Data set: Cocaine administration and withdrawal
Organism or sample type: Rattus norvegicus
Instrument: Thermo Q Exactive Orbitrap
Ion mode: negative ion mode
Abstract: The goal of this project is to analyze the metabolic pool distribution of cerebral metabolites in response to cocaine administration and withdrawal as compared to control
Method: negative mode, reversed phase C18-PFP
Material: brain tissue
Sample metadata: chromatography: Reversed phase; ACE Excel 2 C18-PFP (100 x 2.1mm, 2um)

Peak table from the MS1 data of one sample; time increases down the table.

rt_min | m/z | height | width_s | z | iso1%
5.98 | 257.3 | 1.4e4 | 2 | - | -
5.98 | 928.2 | 1.3e4 | 3 | - | -
5.98 | 673.8 | 1.2e4 | 3 | - | -
5.98 | 612.7 | 1.1e4 | 1 | - | -
5.98 | 907.2 | 9.5e3 | 3 | - | -
5.98 | 938.6 | 8.8e3 | 6 | - | -
5.98 | 638.4 | 8.5e3 | 4 | - | -
5.98 | 863.4 | 7.1e3 | 4 | - | -
5.98 | 590.7 | 6.6e3 | 4 | - | -
5.98 | 449.5 | 6.1e3 | 5 | - | -
5.98 | 566.9 | 6.1e3 | 3 | - | -
5.98 | 985.8 | 5.8e3 | 3 | - | -
5.99 | 299.2 | 3.4e4 | 2 | 1 | 26
5.99 | 355.4 | 3.1e4 | 3 | - | -
5.99 | 976.0 | 2.3e4 | 6 | - | -
5.99 | 885.5 | 1.9e4 | 2 | - | -
5.99 | 850.0 | 1.8e4 | 7 | - | -
5.99 | 540.7 | 1.4e4 | 12 | - | -
5.99 | 899.4 | 1.3e4 | 4 | - | -
5.99 | 394.4 | 1.3e4 | 4 | - | -
5.99 | 115.0 | 1.3e4 | 6 | - | -
5.99 | 792.8 | 1.3e4 | 4 | - | -
5.99 | 828.3 | 1.2e4 | 8 | - | -
5.99 | 681.6 | 1.2e4 | 10 | 1 | 65
5.99 | 716.7 | 1.1e4 | 5 | - | -
5.99 | 335.3 | 1.0e4 | 1 | - | -
5.99 | 650.6 | 9.9e3 | 9 | - | -
5.99 | 622.8 | 8.9e3 | 3 | - | -
5.99 | 784.3 | 8.8e3 | 7 | - | -
5.99 | 934.0 | 8.7e3 | 4 | - | -
5.99 | 474.8 | 8.2e3 | 3 | - | -
5.99 | 754.6 | 7.9e3 | 7 | - | -
5.99 | 477.5 | 7.0e3 | 16 | - | -
5.99 | 437.7 | 6.4e3 | 4 | - | -
5.99 | 365.4 | 6.0e3 | 8 | - | -
5.99 | 785.7 | 5.8e3 | 8 | - | -
6.00 | 635.0 | 2.4e4 | 3 | - | -
6.00 | 551.6 | 1.6e4 | 2 | - | -
6.00 | 404.4 | 1.4e4 | 18 | - | -
6.00 | 905.3 | 1.3e4 | 6 | - | -
6.00 | 825.0 | 8.1e3 | 5 | - | -
6.00 | 229.0 | 7.9e3 | 9 | - | -
6.00 | 700.8 | 6.4e3 | 2 | - | -
6.01 | 884.2 | 2.9e4 | 6 | - | -
6.01 | 910.0 | 1.4e4 | 4 | - | -
6.01 | 854.2 | 1.2e4 | 3 | - | -
6.01 | 674.7 | 1.0e4 | 5 | - | -
6.01 | 765.4 | 8.9e3 | 6 | - | -
6.01 | 955.0 | 8.4e3 | 2 | - | -
6.01 | 937.6 | 8.0e3 | 4 | - | -
6.01 | 425.3 | 7.8e3 | 3 | - | -
6.01 | 994.0 | 5.9e3 | 4 | - | -
6.01 | 921.8 | 5.8e3 | 4 | - | -
6.01 | 644.7 | 2.1e4 | 12 | - | -
6.01 | 762.6 | 1.8e4 | 3 | - | -
6.01 | 928.7 | 1.5e4 | 2 | - | -
6.01 | 637.0 | 1.3e4 | 7 | - | -
6.01 | 933.2 | 1.2e4 | 9 | - | -
6.01 | 958.0 | 1.2e4 | 7 | - | -
6.01 | 912.0 | 1.1e4 | 3 | - | -
6.01 | 707.6 | 1.0e4 | 2 | - | -
6.01 | 968.3 | 9.3e3 | 4 | - | -
6.01 | 782.2 | 9.1e3 | 3 | - | -
6.01 | 756.4 | 7.8e3 | 5 | - | -
6.02 | 665.6 | 2.3e4 | 4 | 1 | 40
6.02 | 435.4 | 1.6e4 | 2 | - | -
6.02 | 452.3 | 1.6e4 | 2 | 1 | 47
6.02 | 688.8 | 1.4e4 | 3 | - | -
6.02 | 906.1 | 1.4e4 | 3 | - | -
6.02 | 879.6 | 1.3e4 | 8 | - | -
6.02 | 925.4 | 1.2e4 | 3 | - | -
6.02 | 363.4 | 1.1e4 | 3 | - | -
6.02 | 670.8 | 1.0e4 | 6 | - | -
6.02 | 709.7 | 9.9e3 | 7 | - | -
6.02 | 680.4 | 8.2e3 | 2 | - | -
6.02 | 520.6 | 7.9e3 | 7 | - | -
6.02 | 673.5 | 6.1e3 | 8 | - | -
6.02 | 231.2 | 6.0e3 | 16 | - | -
6.03 | 603.9 | 2.0e4 | 3 | - | -
6.03 | 666.2 | 1.8e4 | 3 | - | -
6.03 | 630.6 | 1.6e4 | 7 | - | -
6.03 | 604.9 | 1.4e4 | 3 | 1 | 49
6.03 | 943.4 | 1.4e4 | 12 | - | -
6.03 | 85.0 | 1.3e4 | 11 | - | -
6.03 | 556.4 | 1.2e4 | 3 | - | -
6.03 | 835.6 | 1.1e4 | 7 | - | -
6.03 | 465.6 | 1.0e4 | 5 | - | -
6.03 | 788.6 | 9.5e3 | 7 | - | -
6.03 | 591.7 | 9.2e3 | 3 | - | -
6.03 | 816.6 | 9.1e3 | 2 | - | -
6.03 | 803.3 | 8.4e3 | 14 | - | -
6.03 | 448.5 | 8.0e3 | 8 | - | -
6.03 | 805.2 | 7.8e3 | 6 | - | -
6.03 | 778.9 | 7.0e3 | 7 | - | -
6.03 | 523.4 | 6.4e3 | 6 | - | -
6.03 | 668.6 | 5.9e3 | 7 | - | -
6.03 | 311.3 | 2.1e4 | 6 | - | -
6.03 | 822.3 | 2.0e4 | 9 | 1 | 67
6.03 | 901.5 | 1.5e4 | 4 | - | -
6.03 | 665.1 | 1.5e4 | 5 | - | -
